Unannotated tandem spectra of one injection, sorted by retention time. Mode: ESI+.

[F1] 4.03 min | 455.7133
• 352.180,55
• 350.143,26
• 322.175,43
• 316.664,34
• 268.165,31
• 255.132,39
• 245.126,39
• 244.164,70
• 233.094,49
• 225.124,37
• 217.132,100
• 215.138,51
• 189.120,34
• 185.093,67
• 179.117,26
• 178.084,35
• 169.134,33
• 167.083,99
• 129.100,30
• 120.081,32
• 110.071,37
• 84.046,38

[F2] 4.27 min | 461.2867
• 361.192,22
• 360.190,59
• 264.142,25
• 263.137,100
• 251.150,15
• 230.160,8
• 229.154,77
• 223.153,23
• 215.142,7
• 206.132,6
• 205.100,15
• 197.129,14
• 195.111,6
• 183.150,8
• 173.126,7
• 170.136,9
• 169.134,25
• 157.097,35
• 126.055,6
• 120.084,6
• 110.073,30
• 98.061,16

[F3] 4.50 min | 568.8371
• 553.334,5
• 469.247,11
• 468.244,37
• 440.244,6
• 340.203,6
• 339.200,31
• 243.134,5
• 231.116,13
• 230.113,100
• 229.154,4
• 227.120,7
• 226.118,49
• 215.138,5
• 213.087,21
• 211.145,6
• 200.174,5
• 198.123,11
• 197.128,6
• 183.149,6
• 133.061,10
• 129.103,14
• 115.087,7

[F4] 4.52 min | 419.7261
• 399.201,26
• 371.209,10
• 365.217,17
• 338.226,9
• 337.222,40
• 302.149,8
• 285.195,8
• 252.134,33
• 245.128,46
• 240.169,27
• 231.116,10
• 230.113,99
• 218.136,12
• 217.134,72
• 213.086,38
• 184.153,9
• 183.150,71
• 156.086,11
• 155.082,100
• 133.060,17
• 127.087,24
• 120.081,14

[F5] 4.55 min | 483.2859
• 409.242,17
• 391.231,10
• 365.220,5
• 312.189,8
• 311.206,5
• 308.194,21
• 294.180,8
• 230.112,7
• 216.142,11
• 215.139,100
• 212.101,4
• 211.144,29
• 195.112,8
• 195.077,6
• 183.149,38
• 171.113,6
• 169.133,8
• 167.118,6
• 126.057,7
• 110.075,6
• 98.062,6
• 86.098,7

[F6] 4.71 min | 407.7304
• 352.221,15
• 329.205,11
• 311.196,20
• 263.173,11
• 255.169,57
• 245.130,19
• 244.128,100
• 234.133,31
• 228.177,10
• 227.175,71
• 227.102,28
• 216.123,41
• 213.160,13
• 212.127,30
• 198.114,14
• 197.129,16
• 185.164,15
• 169.133,40
• 147.077,57
• 130.050,28
• 128.107,12
• 114.092,43

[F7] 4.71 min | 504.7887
• 337.150,6
• 325.180,7
• 321.133,11
• 231.107,7
• 230.158,7
• 230.108,25
• 229.152,42
• 229.096,100
• 226.119,16
• 213.087,13
• 198.128,7
• 188.073,6
• 185.080,8
• 184.076,43
• 183.149,6
• 183.092,20
• 136.078,11
• 133.070,6
• 130.068,12
• 128.105,9
• 110.072,8
• 86.096,6

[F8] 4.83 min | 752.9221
• 654.363,9
• 653.360,22
• 639.351,7
• 638.348,17
• 636.342,9
• 635.350,11
• 620.339,8
• 537.301,9
• 454.248,9
• 453.244,30
• 425.248,12
• 409.242,8
• 408.223,6
• 341.162,9
• 340.160,40
• 316.185,16
• 308.196,11
• 230.113,8
• 226.118,25
• 216.141,13
• 215.139,100
• 173.128,8

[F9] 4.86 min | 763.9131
• 664.857,8
• 664.354,20
• 663.852,25
• 636.348,7
• 635.355,9
• 454.241,9
• 453.244,26
• 425.245,15
• 341.163,10
• 340.160,41
• 316.186,12
• 312.189,10
• 243.110,8
• 239.173,7
• 226.119,37
• 216.143,19
• 215.139,100
• 211.178,7
• 201.123,9
• 198.124,11
• 173.129,24
• 115.087,7

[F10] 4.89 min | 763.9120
• 663.853,25
• 655.340,11
• 653.357,17
• 638.352,9
• 547.785,8
• 537.295,8
• 522.261,8
• 454.241,9
• 453.244,25
• 425.252,17
• 341.164,11
• 340.160,42
• 316.184,15
• 312.188,11
• 229.153,11
• 226.118,44
• 216.142,22
• 215.138,100
• 211.180,8
• 201.124,9
• 183.148,11
• 173.128,31

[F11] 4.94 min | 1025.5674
• 1025.566,60
• 829.434,12
• 828.432,52
• 827.430,100
• 783.466,7
• 782.463,20
• 781.460,37
• 682.390,4
• 654.404,4
• 653.401,9
• 584.326,11
• 583.322,37
• 555.331,4
• 472.290,5
• 456.269,3
• 455.264,12
• 427.268,4
• 373.171,7
• 355.158,6
• 343.183,3
• 342.180,15
• 245.113,9

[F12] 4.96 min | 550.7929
• 399.202,8
• 366.218,5
• 365.217,19
• 338.225,10
• 337.222,38
• 263.139,9
• 252.133,19
• 245.128,20
• 240.170,10
• 235.143,20
• 231.116,10
• 230.113,100
• 217.133,26
• 213.087,20
• 211.144,5
• 184.152,4
• 183.149,34
• 155.082,42
• 137.080,4
• 136.076,39
• 133.061,9
• 120.081,6

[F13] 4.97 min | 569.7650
• 569.766,24
• 561.749,18
• 526.263,25
• 525.761,56
• 525.261,97
• 512.753,19
• 475.725,24
• 441.718,54
• 441.214,100
• 394.191,18
• 341.180,17
• 336.145,18
• 326.204,35
• 272.131,20
• 263.138,23
• 230.116,35
• 229.153,62
• 226.117,55
• 217.131,22
• 183.147,24
• 169.133,17
• 136.077,53

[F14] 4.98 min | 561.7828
• 527.294,12
• 502.265,12
• 430.717,10
• 365.219,15
• 361.196,20
• 360.188,28
• 338.220,13
• 337.219,19
• 264.141,34
• 263.140,45
• 252.095,10
• 245.129,29
• 244.126,11
• 235.143,45
• 230.112,53
• 217.132,59
• 215.136,11
• 183.150,11
• 155.082,21
• 137.079,15
• 136.075,100
• 120.081,11

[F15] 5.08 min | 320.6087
• 291.214,16
• 283.064,14
• 281.029,16
• 275.106,22
• 274.096,18
• 273.058,15
• 271.076,15
• 251.096,15
• 237.116,14
• 208.048,26
• 206.052,14
• 205.077,21
• 200.069,14
• 193.129,14
• 180.035,17
• 178.132,100
• 172.027,25
• 165.073,14
• 154.016,28
• 119.052,15
• 110.026,14
• 84.046,13

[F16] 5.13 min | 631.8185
• 609.338,15
• 397.252,16
• 365.217,15
• 361.169,16
• 340.163,28
• 337.224,34
• 305.146,22
• 252.136,29
• 247.109,19
• 245.129,15
• 230.111,100
• 229.154,26
• 226.120,15
• 217.131,17
• 213.125,56
• 184.153,17
• 183.151,47
• 155.082,41
• 133.065,25
• 120.080,22
• 116.071,17
• 114.094,24

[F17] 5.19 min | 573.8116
• 508.238,17
• 475.745,16
• 475.242,44
• 474.743,88
• 455.259,20
• 427.265,17
• 426.720,26
• 426.213,33
• 425.208,19
• 344.181,21
• 342.179,29
• 245.127,41
• 229.119,19
• 227.103,18
• 217.134,47
• 199.143,54
• 199.107,23
• 195.114,18
• 172.150,18
• 171.149,100
• 120.080,17
• 98.059,18

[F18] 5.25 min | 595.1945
• 481.206,3
• 455.265,3
• 415.132,2
• 384.154,2
• 326.206,2
• 308.200,2
• 300.068,4
• 283.108,2
• 245.137,2
• 245.110,3
• 244.126,2
• 229.154,4
• 227.103,2
• 217.135,2
• 201.083,4
• 200.080,14
• 199.075,100
• 181.064,3
• 172.048,3
• 171.043,33

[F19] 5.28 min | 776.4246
• 726.423,15
• 725.418,15
• 707.410,12
• 583.323,18
• 527.281,10
• 455.263,12
• 397.243,12
• 342.184,11
• 337.219,11
• 331.158,11
• 299.179,10
• 297.194,12
• 296.194,14
• 246.116,12
• 245.112,100
• 244.126,19
• 230.113,20
• 217.131,12
• 169.131,16
• 167.115,14
• 148.059,13
• 120.083,12

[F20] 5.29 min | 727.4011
• 709.357,19
• 689.291,17
• 530.298,18
• 489.234,23
• 455.290,21
• 391.223,18
• 383.228,18
• 336.230,28
• 263.146,20
• 246.875,18
• 246.116,18
• 245.111,100
• 244.122,24
• 240.176,21
• 239.175,100
• 229.153,27
• 217.132,25
• 215.140,19
• 212.101,20
• 211.177,28
• 119.883,17
• 86.098,30

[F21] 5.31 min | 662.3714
• 622.028,22
• 584.319,24
• 583.323,33
• 555.319,23
• 496.314,33
• 455.265,22
• 425.207,20
• 383.228,28
• 352.129,24
• 298.172,28
• 296.195,26
• 249.115,23
• 245.113,100
• 243.134,28
• 230.116,23
• 229.157,32
• 224.147,22
• 217.135,46
• 181.103,27
• 171.113,24
• 155.084,27
• 120.083,26

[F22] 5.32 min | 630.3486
• 402.200,28
• 360.192,36
• 356.191,13
• 342.184,14
• 312.168,14
• 272.169,16
• 271.164,62
• 254.155,20
• 253.153,69
• 244.132,18
• 243.172,29
• 230.154,31
• 229.155,100
• 227.139,28
• 215.141,15
• 209.127,21
• 199.144,17
• 197.125,15
• 183.152,13
• 181.131,22
• 120.081,16
• 116.069,17

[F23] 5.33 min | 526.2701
• 402.206,9
• 400.210,10
• 399.201,21
• 383.227,18
• 361.175,9
• 313.154,10
• 305.148,25
• 286.176,10
• 278.157,14
• 277.153,37
• 263.135,11
• 245.128,41
• 235.142,13
• 230.157,15
• 229.154,100
• 218.136,19
• 217.134,63
• 178.087,9
• 155.081,30
• 136.076,18
• 127.088,10
• 114.091,29

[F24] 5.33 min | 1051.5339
• 1051.541,5
• 1015.512,6
• 997.494,5
• 932.490,6
• 931.493,5
• 889.474,9
• 633.289,6
• 629.348,5
• 628.354,9
• 627.350,23
• 549.267,5
• 486.223,6
• 399.202,5
• 384.229,24
• 383.228,100
• 371.161,5
• 361.174,6
• 305.148,8
• 286.177,7
• 229.153,23
• 217.135,5
• 114.096,5

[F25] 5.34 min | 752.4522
• 622.027,7
• 524.348,12
• 523.346,22
• 495.345,6
• 425.283,18
• 424.279,75
• 329.184,10
• 312.196,15
• 311.195,100
• 284.201,10
• 283.201,33
• 233.137,6
• 231.117,10
• 230.113,47
• 229.156,7
• 215.137,7
• 213.090,7
• 211.146,6
• 199.101,7
• 183.150,6
• 172.098,6
• 154.159,19

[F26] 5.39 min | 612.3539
• 583.323,77
• 555.332,21
• 553.770,27
• 553.265,32
• 486.265,22
• 472.292,25
• 455.261,34
• 427.267,28
• 344.182,89
• 342.180,54
• 245.126,47
• 230.115,22
• 229.118,26
• 227.102,60
• 217.133,30
• 199.143,95
• 199.107,38
• 197.128,29
• 195.114,31
• 171.149,100
• 167.116,22
• 120.081,40

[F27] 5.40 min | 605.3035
• 577.305,37
• 425.714,35
• 425.213,78
• 377.185,39
• 344.179,63
• 337.225,32
• 315.205,30
• 277.150,32
• 263.137,31
• 241.152,38
• 235.139,45
• 234.134,50
• 230.111,32
• 229.155,34
• 217.132,39
• 214.158,37
• 213.159,65
• 212.098,30
• 183.149,48
• 136.076,43
• 115.092,44
• 114.092,100

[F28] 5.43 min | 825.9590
• 726.422,14
• 725.416,29
• 707.411,26
• 608.335,15
• 584.329,31
• 583.323,61
• 555.328,15
• 472.288,15
• 455.261,16
• 395.265,17
• 345.183,18
• 344.180,100
• 342.181,20
• 331.160,18
• 326.169,15
• 296.196,31
• 230.113,34
• 229.117,27
• 227.102,45
• 199.108,36
• 197.128,26
• 120.081,15

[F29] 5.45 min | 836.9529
• 725.413,26
• 707.407,31
• 644.003,27
• 626.343,28
• 608.340,30
• 591.733,24
• 583.320,24
• 508.221,25
• 345.189,23
• 344.181,100
• 331.160,45
• 278.146,33
• 246.112,33
• 230.113,71
• 229.160,24
• 227.102,55
• 213.087,45
• 202.116,28
• 199.107,27
• 197.129,56
• 169.137,31
• 119.081,30

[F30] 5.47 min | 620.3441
• 558.016,27
• 541.009,13
• 540.005,100
• 477.988,50
• 475.991,25
• 457.982,7
• 455.986,25
• 415.971,17
• 413.975,17
• 393.970,27
• 391.972,7
• 373.964,9
• 351.956,13
• 349.964,7
• 331.953,12
• 329.957,8
• 290.927,7
• 289.940,14
• 287.946,9
• 269.936,9
• 230.113,8
• 125.991,7

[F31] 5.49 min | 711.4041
• 584.328,24
• 583.323,42
• 559.311,18
• 555.321,18
• 496.313,36
• 454.223,19
• 428.270,20
• 397.242,38
• 369.252,20
• 344.184,73
• 342.181,28
• 297.189,49
• 245.130,30
• 230.118,31
• 229.155,35
• 229.118,34
• 227.101,100
• 211.145,26
• 209.092,25
• 200.109,22
• 199.108,72
• 120.082,29

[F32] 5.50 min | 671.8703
• 583.315,22
• 474.280,19
• 473.278,38
• 446.202,22
• 395.269,25
• 367.265,22
• 344.183,41
• 342.193,17
• 297.198,28
• 296.194,54
• 263.140,25
• 247.136,20
• 245.160,18
• 229.153,26
• 227.103,20
• 217.135,30
• 213.159,22
• 199.108,22
• 197.128,100
• 169.166,23
• 169.134,65
• 102.054,29

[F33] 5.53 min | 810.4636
• 807.510,11
• 644.014,11
• 638.349,15
• 621.328,14
• 596.321,13
• 537.300,16
• 510.303,11
• 473.270,15
• 459.265,16
• 361.193,31
• 360.190,100
• 331.161,16
• 326.188,15
• 311.188,13
• 308.195,14
• 289.136,11
• 284.159,11
• 264.138,26
• 263.137,53
• 245.134,11
• 230.165,13
• 229.155,13

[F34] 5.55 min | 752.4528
• 525.351,5
• 524.350,17
• 523.347,44
• 495.347,7
• 425.282,19
• 424.279,84
• 396.284,4
• 361.196,4
• 360.188,12
• 329.180,9
• 313.203,4
• 312.199,19
• 311.196,100
• 283.200,35
• 263.138,8
• 231.117,4
• 230.113,48
• 229.150,4
• 213.090,4
• 211.145,4
• 170.115,5
• 154.159,16

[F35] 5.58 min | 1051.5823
• 1051.584,31
• 941.506,8
• 829.429,16
• 828.432,53
• 827.428,95
• 810.408,10
• 808.479,18
• 807.476,25
• 679.421,8
• 585.324,9
• 584.326,29
• 583.322,100
• 555.326,17
• 472.290,8
• 456.271,15
• 455.265,40
• 373.172,12
• 343.184,9
• 342.181,14
• 245.112,31
• 225.158,25
• 197.167,9

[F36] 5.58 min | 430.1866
• 430.182,29
• 394.693,36
• 394.193,100
• 393.270,13
• 385.696,14
• 381.187,13
• 363.197,16
• 359.675,17
• 346.161,18
• 345.674,17
• 324.163,13
• 319.157,30
• 310.147,24
• 301.141,19
• 300.130,19
• 285.128,13
• 272.190,13
• 262.116,13
• 257.115,13
• 252.128,18
• 155.161,14
• 122.082,15

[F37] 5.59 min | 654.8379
• 583.318,20
• 475.744,21
• 475.245,47
• 474.743,88
• 455.263,21
• 427.271,22
• 426.719,22
• 426.214,60
• 344.178,29
• 342.177,18
• 297.180,35
• 241.154,40
• 234.132,47
• 227.102,32
• 217.131,24
• 216.123,27
• 213.159,100
• 199.107,24
• 198.112,48
• 195.113,19
• 171.148,21
• 114.093,81

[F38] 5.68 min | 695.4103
• 695.408,81
• 622.031,36
• 598.359,34
• 383.225,32
• 351.783,19
• 329.056,20
• 314.191,29
• 313.192,52
• 286.182,35
• 285.232,19
• 285.195,100
• 267.153,18
• 245.111,23
• 240.100,22
• 229.156,69
• 215.138,23
• 211.145,24
• 200.142,19
• 188.144,29
• 166.121,23
• 138.127,94
• 116.076,22

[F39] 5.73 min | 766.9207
• 584.324,32
• 583.324,73
• 555.327,25
• 509.282,48
• 508.273,68
• 480.279,34
• 455.263,17
• 409.204,100
• 382.211,17
• 381.211,47
• 345.184,30
• 344.180,63
• 342.179,36
• 310.139,50
• 296.195,27
• 268.197,21
• 229.154,23
• 229.117,29
• 227.101,40
• 199.107,26
• 197.126,30
• 169.133,63

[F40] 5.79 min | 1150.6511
• 1150.650,34
• 928.503,15
• 927.502,51
• 926.501,88
• 909.474,9
• 809.419,8
• 808.474,28
• 807.475,47
• 696.449,8
• 585.326,10
• 584.327,27
• 583.324,100
• 556.329,9
• 555.331,22
• 472.240,13
• 455.263,39
• 427.269,8
• 345.187,8
• 344.178,23
• 342.184,9
• 225.160,29
• 197.164,15

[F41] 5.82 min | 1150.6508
• 1150.655,28
• 928.501,13
• 927.496,31
• 926.498,30
• 840.671,12
• 808.480,30
• 807.472,26
• 679.421,13
• 644.007,21
• 585.336,20
• 584.324,26
• 583.316,100
• 539.342,10
• 455.261,22
• 344.182,19
• 314.180,13
• 225.164,18
• 217.135,16
• 177.046,12
• 175.035,11
• 144.001,12
• 140.911,11

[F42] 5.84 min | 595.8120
• 572.229,14
• 527.303,18
• 365.218,23
• 360.183,16
• 351.701,14
• 336.932,14
• 332.208,15
• 331.202,63
• 304.211,22
• 303.204,58
• 263.136,26
• 256.096,18
• 231.110,15
• 230.112,41
• 217.129,18
• 211.183,20
• 211.141,19
• 204.137,60
• 199.073,20
• 155.083,21
• 141.145,16
• 140.143,100

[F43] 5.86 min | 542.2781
• 445.296,18
• 365.213,19
• 337.221,33
• 313.193,20
• 312.152,43
• 285.195,63
• 252.133,27
• 245.131,24
• 229.154,25
• 217.133,24
• 215.101,26
• 213.087,100
• 196.101,18
• 188.144,30
• 187.107,60
• 183.150,52
• 167.082,17
• 155.082,56
• 139.130,17
• 138.127,79
• 136.076,56
• 120.084,18

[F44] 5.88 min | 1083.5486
• 1083.548,100
• 1056.539,19
• 917.620,17
• 840.416,26
• 740.036,17
• 609.342,26
• 584.348,16
• 572.276,22
• 475.216,18
• 447.223,21
• 418.271,16
• 365.216,72
• 337.275,15
• 337.219,27
• 280.038,16
• 217.138,17
• 205.054,17
• 191.041,16
• 187.111,23
• 183.153,26
• 135.003,17
• 108.043,16

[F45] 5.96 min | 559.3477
• 547.257,20
• 525.250,16
• 503.706,12
• 476.228,17
• 475.724,20
• 398.668,12
• 394.689,12
• 393.196,12
• 331.201,31
• 319.815,12
• 304.207,25
• 303.205,100
• 230.162,13
• 229.154,55
• 229.109,12
• 213.127,12
• 204.139,73
• 203.103,13
• 195.151,12
• 140.142,40
• 132.101,12
• 119.090,13

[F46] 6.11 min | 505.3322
• 505.333,100
• 503.327,3
• 443.272,3
• 396.842,3
• 381.656,3
• 372.013,4
• 358.033,3
• 357.943,4
• 340.851,4
• 337.114,3
• 265.227,3
• 221.001,3
• 214.122,3
• 199.089,3
• 194.957,3
• 187.110,3
• 176.064,5
• 174.135,3
• 160.074,3
• 154.158,3
• 123.084,5
• 121.088,3

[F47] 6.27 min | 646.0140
• 644.009,100
• 592.250,8
• 582.019,8
• 542.176,8
• 501.312,8
• 471.865,10
• 448.720,9
• 430.730,9
• 410.191,8
• 375.121,10
• 374.832,10
• 369.957,10
• 344.203,10
• 335.048,8
• 329.197,8
• 291.215,8
• 245.160,8
• 224.937,9
• 176.059,8
• 171.155,8
• 148.981,8
• 112.114,14

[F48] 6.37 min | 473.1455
• 473.144,78
• 471.174,4
• 471.126,12
• 452.210,4
• 411.177,5
• 410.175,36
• 409.174,100
• 397.995,4
• 389.263,4
• 373.314,4
• 331.097,4
• 316.952,5
• 289.014,4
• 271.171,4
• 245.098,4
• 217.129,7
• 211.226,4
• 205.023,4
• 176.061,5
• 175.035,5
• 172.114,4
• 117.072,4

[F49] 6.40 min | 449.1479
• 411.093,6
• 395.095,10
• 394.088,11
• 393.084,61
• 377.092,9
• 355.033,10
• 339.038,7
• 338.026,15
• 337.021,100
• 331.128,7
• 321.028,7
• 307.010,6
• 239.045,6
• 231.075,6
• 227.047,17
• 181.023,6
• 175.014,18
• 165.028,8
• 163.016,9
• 151.015,7
• 147.117,9
• 83.052,6

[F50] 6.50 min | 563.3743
• 563.377,100
• 532.100,3
• 450.170,3
• 429.728,3
• 401.987,3
• 338.839,3
• 331.205,3
• 306.138,3
• 296.159,3
• 295.181,3
• 243.991,3
• 238.977,3
• 236.960,3
• 234.905,4
• 227.107,3
• 214.154,3
• 174.945,3
• 165.009,3
• 147.063,3
• 145.006,3
• 129.070,3
• 119.091,4

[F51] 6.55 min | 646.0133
• 644.010,100
• 633.090,10
• 622.044,10
• 600.250,12
• 537.797,10
• 532.990,10
• 496.370,10
• 471.166,10
• 466.058,12
• 423.982,10
• 374.986,10
• 292.159,10
• 264.964,10
• 248.107,10
• 234.999,12
• 229.163,15
• 225.122,11
• 210.975,11
• 183.150,10
• 177.118,12
• 158.932,10
• 135.000,11

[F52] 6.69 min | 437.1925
• 437.189,100
• 382.290,9
• 339.066,10
• 307.009,9
• 306.017,8
• 286.132,9
• 275.866,8
• 266.922,8
• 265.132,10
• 265.061,9
• 253.155,10
• 252.198,9
• 233.132,8
• 229.085,9
• 208.206,9
• 189.921,8
• 187.080,8
• 135.006,13
• 110.074,9
• 93.073,11
• 83.059,8
• 80.951,9

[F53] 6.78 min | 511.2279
• 511.226,100
• 503.010,8
• 435.002,9
• 412.826,8
• 336.983,9
• 335.066,8
• 331.213,8
• 324.894,8
• 320.879,8
• 319.662,10
• 300.168,8
• 295.154,9
• 264.198,8
• 239.177,9
• 217.085,11
• 215.115,8
• 186.127,8
• 177.094,7
• 171.020,8
• 162.111,8
• 158.109,8
• 87.043,7

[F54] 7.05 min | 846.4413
• 731.973,4
• 554.138,4
• 438.201,5
• 437.190,100
• 435.260,4
• 416.214,5
• 415.211,16
• 396.688,4
• 282.136,4
• 281.133,15
• 225.149,4
• 217.120,4
• 212.047,4
• 170.127,5
• 147.068,5
• 136.083,7
• 135.082,11
• 129.054,5
• 119.086,26
• 107.089,4
• 104.062,4
• 103.040,5

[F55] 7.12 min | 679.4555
• 679.459,100
• 677.132,5
• 622.019,4
• 555.130,5
• 518.704,5
• 463.020,5
• 438.192,4
• 437.194,16
• 436.069,4
• 426.294,4
• 421.105,5
• 419.048,4
• 364.069,4
• 340.958,4
• 339.971,5
• 300.906,4
• 272.115,5
• 239.014,5
• 206.992,4
• 177.105,4
• 133.087,5
• 94.989,4

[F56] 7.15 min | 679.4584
• 679.460,100
• 631.421,4
• 583.012,4
• 576.784,4
• 573.357,4
• 568.957,4
• 507.335,4
• 501.958,5
• 468.989,4
• 443.971,4
• 441.039,4
• 440.034,4
• 365.128,4
• 365.068,4
• 355.038,4
• 353.175,4
• 321.705,6
• 254.834,4
• 236.177,4
• 172.101,4
• 148.034,5
• 82.956,4

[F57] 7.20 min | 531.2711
• 303.116,6
• 264.136,5
• 263.124,12
• 217.120,4
• 188.104,4
• 184.962,6
• 181.135,4
• 175.050,4
• 166.045,6
• 158.106,4
• 135.081,12
• 134.068,5
• 133.064,17
• 120.112,4
• 120.088,9
• 119.086,100
• 104.061,6
• 103.059,4
• 91.054,7
• 85.030,4
• 84.052,5
• 82.947,4

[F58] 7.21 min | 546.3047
• 511.116,21
• 489.135,14
• 471.165,15
• 453.162,15
• 438.205,17
• 437.188,29
• 307.087,24
• 287.263,14
• 269.064,16
• 203.030,17
• 166.037,16
• 135.078,50
• 132.104,15
• 129.053,20
• 120.089,32
• 119.086,100
• 108.101,14
• 103.056,16
• 99.048,15
• 87.045,14
• 86.100,16
• 84.048,15

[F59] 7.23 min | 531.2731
• 466.311,5
• 357.146,5
• 297.087,5
• 292.204,6
• 288.856,5
• 267.056,5
• 263.128,10
• 261.134,6
• 177.097,5
• 166.040,6
• 162.047,6
• 155.007,6
• 144.027,5
• 135.081,6
• 133.065,12
• 120.093,11
• 119.085,100
• 115.055,6
• 107.085,6
• 104.062,5
• 91.057,5
• 85.028,8

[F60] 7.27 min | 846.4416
• 535.301,3
• 455.196,3
• 438.193,10
• 437.192,100
• 433.110,2
• 417.222,3
• 416.216,6
• 415.209,27
• 303.112,3
• 281.141,10
• 239.910,2
• 233.098,3
• 233.076,4
• 147.068,5
• 136.082,3
• 135.080,15
• 129.053,5
• 127.037,3
• 120.089,6
• 119.087,35
• 114.989,2
• 72.102,3

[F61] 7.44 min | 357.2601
• 357.260,100
• 355.326,7
• 342.844,7
• 321.107,5
• 311.187,6
• 307.992,7
• 307.215,7
• 300.158,6
• 297.307,5
• 296.287,5
• 272.030,6
• 268.989,5
• 255.158,7
• 255.082,5
• 247.206,6
• 235.024,8
• 205.126,5
• 187.129,5
• 186.070,6
• 185.063,5
• 153.068,6
• 147.097,6

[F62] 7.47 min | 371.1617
• 371.161,100
• 346.216,10
• 324.323,20
• 316.182,10
• 312.333,10
• 311.298,10
• 297.989,21
• 285.178,11
• 269.935,10
• 252.163,10
• 235.139,11
• 226.080,10
• 186.936,11
• 183.118,11
• 165.012,10
• 157.103,11
• 152.042,11
• 143.088,13
• 136.085,11
• 128.070,12
• 97.990,12
• 80.953,10

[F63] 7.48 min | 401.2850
• 401.284,100
• 363.122,8
• 331.130,8
• 321.870,7
• 296.292,61
• 288.822,6
• 275.120,8
• 254.924,7
• 210.144,7
• 201.083,6
• 200.128,7
• 194.092,8
• 188.917,7
• 166.799,7
• 163.117,7
• 160.989,7
• 149.056,8
• 133.974,7
• 120.882,7
• 115.961,7
• 93.071,8
• 90.062,8

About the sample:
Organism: Staphylococcus aureus
Mass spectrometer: maxis
Preparation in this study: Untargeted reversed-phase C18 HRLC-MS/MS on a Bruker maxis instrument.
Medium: RPMI
Title: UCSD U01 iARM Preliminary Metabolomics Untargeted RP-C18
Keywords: UCSD U01
